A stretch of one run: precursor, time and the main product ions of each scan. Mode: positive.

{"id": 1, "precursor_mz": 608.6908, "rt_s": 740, "peakList": [[107.0902,144],[143.0427,107],[226.9505,166],[240.1368,164],[268.3004,168],[282.3140,999],[283.3156,160],[284.2898,146],[329.1775,117],[336.1840,168],[520.5825,217],[521.5837,129],[538.5889,123],[541.3959,150],[605.3854,160],[606.3984,152],[606.4717,109],[606.6193,125]]}

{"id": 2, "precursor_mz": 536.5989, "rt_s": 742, "peakList": [[158.9663,683],[191.1831,574],[226.9509,683],[256.2616,999],[268.2979,574],[279.0730,494],[279.1594,505],[283.3184,762],[284.2998,880],[365.1653,593],[495.2574,633],[497.2687,584],[532.8677,584],[533.2930,811],[533.5446,999],[534.3407,772],[534.5623,791],[534.5925,900]]}

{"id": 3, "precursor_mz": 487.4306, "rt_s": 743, "peakList": [[137.0571,254],[153.0915,269],[158.9576,416],[193.1195,385],[216.9223,350],[220.1099,243],[293.1336,279],[333.2816,330],[347.1788,456],[391.2044,248],[401.3551,274],[402.2850,259],[404.2635,279],[425.2222,335],[454.7773,299],[485.2873,254],[485.3275,629],[485.3987,999]]}

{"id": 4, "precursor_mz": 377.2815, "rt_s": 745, "peakList": [[123.0376,333],[126.9697,305],[149.0896,354],[150.0975,369],[163.1140,454],[178.1697,369],[226.8589,312],[235.1260,319],[237.1079,305],[241.0100,361],[247.0950,376],[275.1602,595],[293.1422,390],[317.2190,319],[341.1833,312],[359.2509,574],[375.2049,645],[375.2435,999]]}

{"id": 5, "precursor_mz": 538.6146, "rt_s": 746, "peakList": [[132.9851,203],[158.9619,199],[205.1945,214],[233.1529,199],[256.2661,345],[269.2956,458],[270.3101,289],[282.3038,259],[284.2922,574],[285.2978,203],[307.1962,259],[359.2061,203],[463.2870,244],[495.2637,357],[498.2670,225],[520.5739,327],[536.3425,229],[536.5806,999]]}

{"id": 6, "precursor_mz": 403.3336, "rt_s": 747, "peakList": [[123.0452,541],[123.0865,623],[157.1030,565],[167.1427,553],[181.1340,529],[191.1058,623],[193.0849,541],[195.0951,576],[221.8658,576],[230.1147,611],[232.2088,529],[263.1935,553],[275.1675,635],[291.1962,529],[315.1846,529],[347.2676,658],[401.2575,999],[401.3014,741]]}

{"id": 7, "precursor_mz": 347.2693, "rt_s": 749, "peakList": [[123.0843,730],[155.0740,999],[174.1180,672],[203.1130,730],[207.1009,653],[213.1132,749],[219.1025,845],[234.1510,691],[243.1320,845],[255.1574,787],[257.1260,864],[258.1164,653],[268.1674,672],[278.0675,826],[279.1306,902],[288.2353,941],[290.2189,768],[345.1816,768]]}

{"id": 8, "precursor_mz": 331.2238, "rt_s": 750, "peakList": [[107.0923,666],[109.0684,533],[109.1494,440],[123.0820,653],[129.9930,666],[138.0874,640],[185.0444,559],[197.0766,586],[210.1076,506],[224.1246,640],[227.0992,466],[233.0952,506],[254.1186,573],[289.0568,493],[293.1284,533],[302.2146,480],[314.1641,573],[329.1848,999]]}

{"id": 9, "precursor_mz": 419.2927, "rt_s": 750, "peakList": [[193.0876,380],[221.1192,542],[243.1132,331],[263.1966,401],[287.1784,331],[303.1357,359],[318.1775,331],[321.2452,366],[324.1808,338],[329.2029,331],[357.2048,331],[359.2138,415],[359.2582,781],[361.2424,352],[361.2708,443],[377.2554,394],[417.2535,577],[417.3020,999]]}

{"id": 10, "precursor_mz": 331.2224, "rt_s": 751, "peakList": [[134.1258,927],[145.0228,588],[151.0696,821],[164.0739,999],[175.0328,588],[181.0855,714],[184.1031,910],[194.9696,553],[219.1462,642],[229.1160,678],[245.1467,660],[268.2674,999],[273.1237,607],[273.1501,695],[273.1731,731],[277.1416,731],[303.1734,731],[329.1989,678]]}

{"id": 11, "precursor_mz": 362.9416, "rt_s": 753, "peakList": [[90.9744,160],[141.0900,129],[158.9632,999],[165.0517,136],[193.0803,158],[226.9483,349],[236.1312,131],[261.1432,116],[277.2177,119],[287.1981,230],[305.1478,143],[305.2061,182],[309.1319,148],[360.2777,218],[360.3533,221],[361.1662,211],[361.2307,832],[361.2690,975]]}

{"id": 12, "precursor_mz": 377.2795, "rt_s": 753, "peakList": [[138.0544,363],[149.1310,511],[167.0368,326],[177.0884,348],[193.0843,340],[207.0889,326],[221.0833,363],[229.8533,326],[249.1059,525],[289.1375,422],[317.1694,326],[317.2545,370],[318.2266,422],[319.2187,326],[320.1931,340],[375.1546,659],[375.1985,407],[375.2403,999]]}

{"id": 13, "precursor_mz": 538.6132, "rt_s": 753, "peakList": [[158.9606,268],[164.0764,418],[198.2207,244],[254.2800,432],[256.2627,999],[263.9781,244],[282.2711,288],[282.3151,398],[283.3132,244],[284.2921,323],[285.2938,537],[351.2179,323],[389.3264,249],[417.1725,249],[473.2441,293],[478.5050,258],[495.2566,582],[536.6063,551]]}

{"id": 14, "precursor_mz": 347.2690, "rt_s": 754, "peakList": [[137.0949,423],[146.1105,529],[175.0328,435],[191.0733,588],[219.0577,505],[234.1108,494],[235.1291,458],[245.1777,517],[257.1381,470],[261.1979,717],[273.1631,999],[274.1740,411],[277.1481,576],[285.0669,411],[289.1680,470],[291.1581,458],[303.2322,458],[347.2712,952]]}

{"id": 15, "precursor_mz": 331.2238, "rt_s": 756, "peakList": [[95.9827,386],[123.0769,363],[131.0930,340],[138.0889,284],[175.0374,533],[186.1280,477],[197.8755,431],[216.0917,431],[273.1621,488],[275.1526,443],[287.1937,409],[289.1703,375],[304.1676,352],[314.1677,533],[315.1615,397],[325.2154,409],[329.1830,999],[329.2063,533]]}

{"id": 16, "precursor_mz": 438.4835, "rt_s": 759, "peakList": [[155.1182,217],[163.1319,303],[164.9194,257],[177.0822,242],[186.1864,999],[192.1010,222],[197.1099,237],[242.2429,237],[252.1328,272],[253.1008,227],[267.1211,252],[277.1781,222],[279.2131,237],[303.1215,232],[319.2235,272],[371.1579,454],[375.3283,262],[436.3059,267]]}

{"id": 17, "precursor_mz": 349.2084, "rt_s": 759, "peakList": [[109.0994,856],[110.1058,714],[123.0417,999],[125.0194,745],[137.0949,729],[149.0921,666],[149.1359,856],[213.1040,777],[223.1298,698],[251.0846,682],[253.0723,682],[258.1606,650],[287.2185,698],[289.1613,634],[291.1230,619],[311.1195,698],[347.1501,634],[347.2090,951]]}

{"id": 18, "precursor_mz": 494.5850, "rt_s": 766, "peakList": [[158.9627,994],[207.0947,362],[226.2525,412],[226.9505,999],[254.2815,371],[265.1049,229],[296.8509,229],[332.1595,220],[335.2091,238],[342.1181,270],[352.2722,229],[431.0681,234],[433.2668,257],[447.2974,229],[450.2531,215],[457.3199,215],[461.2710,325],[492.3321,357]]}

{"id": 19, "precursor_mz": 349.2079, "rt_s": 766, "peakList": [[109.0641,885],[123.0421,642],[165.0493,614],[177.0955,600],[181.0802,614],[205.0860,671],[217.1619,614],[220.1315,614],[223.1183,600],[226.1222,657],[235.1262,628],[252.1708,728],[266.1851,742],[273.1140,600],[275.1242,699],[293.1336,999],[347.2109,671],[347.2602,671]]}

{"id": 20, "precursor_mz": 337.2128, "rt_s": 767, "peakList": [[103.9660,582],[113.0598,439],[123.0443,560],[125.0172,593],[163.0710,428],[169.0469,527],[179.0770,450],[198.9951,428],[200.1929,472],[205.0889,494],[209.0816,417],[223.1451,527],[224.1303,999],[227.0360,549],[277.1417,472],[277.1848,516],[320.1506,494],[335.1789,758]]}

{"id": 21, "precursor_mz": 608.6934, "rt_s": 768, "peakList": [[106.9623,186],[137.1041,197],[173.0214,189],[177.0873,193],[226.9501,301],[254.2767,241],[267.2982,223],[277.1513,227],[282.3153,999],[322.1726,208],[355.0641,193],[508.5432,189],[520.5821,382],[521.5790,219],[539.2968,215],[590.6198,327],[605.3740,245],[606.3893,215]]}

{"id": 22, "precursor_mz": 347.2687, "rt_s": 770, "peakList": [[123.0404,643],[133.1002,898],[158.0978,728],[161.0950,880],[184.0714,779],[189.0928,779],[191.1044,948],[193.0934,694],[207.0926,576],[231.0612,779],[275.0096,745],[275.1185,999],[287.1352,610],[303.2404,677],[305.1149,745],[332.1970,677],[345.1632,847],[345.2225,779]]}

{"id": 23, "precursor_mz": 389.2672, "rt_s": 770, "peakList": [[139.0716,434],[177.1304,638],[178.9892,453],[179.1440,500],[188.9837,388],[191.0767,444],[193.0821,416],[203.1443,416],[207.8493,425],[217.1566,546],[253.1110,730],[275.1274,999],[277.1285,462],[302.0974,434],[303.1570,407],[333.1551,398],[387.2336,879],[387.2887,398]]}

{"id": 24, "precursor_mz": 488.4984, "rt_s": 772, "peakList": [[193.0786,526],[196.0715,515],[217.0853,504],[249.1703,515],[259.1333,547],[319.1882,515],[321.1694,504],[359.2683,568],[363.1657,547],[404.3206,547],[415.2677,557],[464.2846,557],[471.3533,515],[485.3424,694],[485.3994,547],[486.2785,568],[486.3758,925],[486.4020,999]]}

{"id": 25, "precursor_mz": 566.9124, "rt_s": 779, "peakList": [[123.0414,92],[158.9638,465],[159.9709,86],[191.1699,62],[226.9517,999],[227.9562,127],[228.9554,58],[243.0851,65],[252.9712,61],[279.1215,61],[284.2965,113],[285.2958,82],[508.5312,97],[530.5266,136],[531.5192,61],[563.3826,151],[564.3807,157],[565.3477,92]]}

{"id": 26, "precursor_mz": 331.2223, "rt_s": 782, "peakList": [[109.1036,999],[149.0995,803],[161.1349,642],[165.1133,660],[186.0610,660],[218.1898,767],[229.9695,553],[246.2263,821],[263.0833,767],[273.1371,500],[289.1716,910],[315.1878,589],[328.2679,607],[329.1845,695]]}

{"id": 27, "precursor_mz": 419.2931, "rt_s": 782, "peakList": [[179.1463,594],[189.1251,594],[205.1773,708],[217.0857,695],[226.9521,582],[254.1311,607],[263.1737,708],[293.1317,999],[293.2168,594],[322.2053,594],[330.2724,607],[331.3041,632],[333.1398,594],[334.2269,607],[372.2462,582],[401.2919,582],[417.2957,860],[417.3416,582]]}

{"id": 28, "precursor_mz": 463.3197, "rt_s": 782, "peakList": [[158.9614,716],[177.1009,425],[211.0982,433],[215.0611,450],[218.0869,400],[226.9526,408],[233.8492,416],[257.1512,400],[261.1467,408],[281.1356,400],[319.1792,400],[349.2752,491],[376.2854,433],[393.1929,558],[443.3427,466],[461.2768,749],[461.3124,999],[461.3531,858]]}

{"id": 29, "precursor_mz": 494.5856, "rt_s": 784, "peakList": [[158.9646,376],[211.0544,114],[226.9511,999],[235.1380,121],[263.1248,221],[274.1308,126],[277.1412,112],[294.2101,133],[329.2849,126],[358.1347,112],[362.9608,112],[379.8068,114],[386.2139,126],[407.2073,119],[491.5111,150],[492.2704,138],[492.3056,172],[492.3374,148]]}

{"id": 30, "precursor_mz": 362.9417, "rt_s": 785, "peakList": [[87.9137,191],[137.0560,230],[153.0501,187],[158.9620,882],[158.9930,187],[206.0931,183],[219.0517,207],[226.9499,558],[227.1256,211],[231.1327,195],[232.1080,207],[238.1171,211],[251.1348,242],[293.1345,300],[306.1991,187],[320.0682,246],[361.2296,699],[361.2667,999]]}

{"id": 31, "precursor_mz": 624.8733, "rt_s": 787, "peakList": [[158.9819,311],[216.9223,628],[226.9496,999],[268.1599,390],[352.8944,754],[353.9029,496],[362.9264,721],[405.3105,337],[420.8852,780],[430.9070,529],[486.2004,357],[555.3668,324],[621.2780,351],[621.3660,384],[621.4129,562],[621.4612,754],[622.4188,926],[623.3448,450]]}

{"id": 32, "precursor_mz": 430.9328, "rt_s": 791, "peakList": [[90.9781,137],[104.9918,51],[109.1020,48],[158.9650,999],[159.9677,71],[212.0399,42],[223.0598,43],[226.9525,415],[262.0717,49],[263.1328,42],[307.9483,41],[333.2138,42],[362.2126,50],[365.1028,78],[375.2721,56],[387.0851,48],[388.2530,47],[429.2205,81]]}

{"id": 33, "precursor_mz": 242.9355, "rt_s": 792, "peakList": [[64.0318,315],[99.0435,421],[106.9523,389],[113.0600,305],[133.0748,368],[133.9902,442],[145.1046,421],[175.9878,137],[179.9841,442],[185.1204,999],[195.1090,442],[198.1120,294],[198.1372,379],[212.1119,484],[213.1132,421],[226.1196,326],[226.1406,400]]}

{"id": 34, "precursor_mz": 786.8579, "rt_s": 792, "peakList": [[99.0772,448],[106.9544,362],[133.0725,362],[184.0704,740],[226.9531,921],[242.9265,999],[243.9302,379],[278.1837,586],[362.9279,431],[430.9196,560],[430.9490,370],[440.8741,405],[446.8843,388],[491.2703,388],[511.1340,413],[522.5974,465],[760.8343,379],[785.1379,370]]}

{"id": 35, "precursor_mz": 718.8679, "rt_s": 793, "peakList": [[226.9480,999],[244.9322,346],[245.9176,295],[250.1556,377],[288.9252,308],[293.1151,283],[307.8882,327],[351.2053,308],[378.9044,415],[393.1699,283],[402.2077,308],[416.8688,283],[519.0029,302],[522.5913,283],[534.7921,320],[608.7468,295],[627.3215,320],[648.2110,314]]}

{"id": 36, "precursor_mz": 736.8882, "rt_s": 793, "peakList": [[128.9604,333],[144.0731,290],[158.9622,290],[226.9484,999],[230.2537,276],[236.1257,326],[243.1444,326],[244.9229,326],[288.9172,581],[290.9280,276],[312.1813,276],[362.9323,283],[372.8845,290],[379.9124,298],[383.9695,354],[566.8860,305],[689.4737,283],[734.4402,290]]}

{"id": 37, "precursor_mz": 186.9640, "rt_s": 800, "peakList": [[98.9611,415],[114.9535,652],[115.0538,372],[116.9712,999],[118.9679,703],[120.9648,381],[126.9664,643],[129.9636,322],[131.9497,381],[132.9898,339],[139.9931,330],[155.0466,313],[163.0458,474],[164.9856,415],[169.9126,339],[173.9499,406],[175.9164,322],[176.9316,322]]}

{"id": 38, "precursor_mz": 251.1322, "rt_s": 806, "peakList": [[94.0700,411],[96.0787,353],[103.0546,344],[116.9314,302],[130.0087,302],[136.9271,344],[143.0567,302],[149.9877,327],[167.9150,353],[177.9121,999],[185.9250,285],[194.9139,537],[195.0640,319],[203.9359,302],[222.0936,327],[223.9275,319],[229.9089,479],[238.8734,344]]}

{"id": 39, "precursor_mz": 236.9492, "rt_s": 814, "peakList": [[107.0901,439],[109.0620,648],[113.9610,878],[123.0841,582],[132.9505,571],[146.9105,571],[165.9012,746],[168.9305,505],[168.9744,790],[170.0109,505],[170.9751,670],[174.9434,461],[188.0183,527],[194.8808,582],[194.9533,483],[212.9675,999],[216.9420,516],[222.9191,494]]}

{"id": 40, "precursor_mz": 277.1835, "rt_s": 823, "peakList": [[128.9442,340],[156.9704,340],[162.9234,439],[175.9476,348],[183.9187,416],[198.9299,447],[200.9453,325],[206.8912,318],[206.9312,363],[210.8435,371],[211.9374,386],[213.9210,424],[216.9397,659],[217.9161,363],[218.9364,356],[219.9688,424],[234.9512,999],[235.9538,386]]}

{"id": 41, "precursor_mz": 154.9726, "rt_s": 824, "peakList": [[88.9545,383],[94.9583,425],[104.0045,510],[115.9628,276],[116.9444,553],[116.9724,298],[123.9512,531],[133.9792,999],[134.0798,436],[134.9408,330],[135.1120,372],[152.9494,340]]}

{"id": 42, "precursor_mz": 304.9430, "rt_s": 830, "peakList": [[123.1392,421],[156.0989,526],[158.9016,442],[182.9813,421],[194.9557,400],[201.9059,558],[215.0464,389],[221.9216,558],[225.9276,452],[228.9894,431],[246.9012,400],[248.9099,515],[257.8952,389],[263.9018,757],[273.0415,379],[288.8635,999],[303.1560,421],[303.1907,463]]}

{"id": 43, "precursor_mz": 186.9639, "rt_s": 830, "peakList": [[112.0104,555],[113.9658,565],[114.9548,454],[115.9649,464],[116.9715,999],[118.9683,525],[126.9697,434],[132.9395,504],[132.9619,504],[142.0183,525],[145.9422,414],[150.9791,494],[152.9518,414],[154.0813,444],[161.9165,555],[166.9623,474],[168.0752,474],[184.9602,575]]}

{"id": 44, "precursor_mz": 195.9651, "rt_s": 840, "peakList": [[106.9893,250],[109.9578,227],[116.9295,340],[120.9523,447],[121.0589,280],[129.9431,386],[138.9479,999],[139.9554,235],[154.9797,144],[156.9647,469],[161.8990,257],[164.9345,318],[174.9722,795],[176.0378,265]]}

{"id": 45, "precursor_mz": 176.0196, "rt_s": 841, "peakList": [[98.9544,363],[105.9626,256],[107.0204,274],[115.0584,250],[116.9385,262],[120.9486,297],[122.9534,172],[134.9580,232],[138.9655,999],[140.9542,250],[141.9650,202],[150.9653,309],[154.9934,303],[156.9700,274],[158.9158,184],[159.0086,244],[160.0746,256],[173.0052,190]]}

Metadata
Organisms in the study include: Acropora, Porites
Acquired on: maXis
Material: coral or algae tissue disc
Method: maXis qTOF positive mode
Transect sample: A
Extract: 70% methanol
Setting: Malden island
Data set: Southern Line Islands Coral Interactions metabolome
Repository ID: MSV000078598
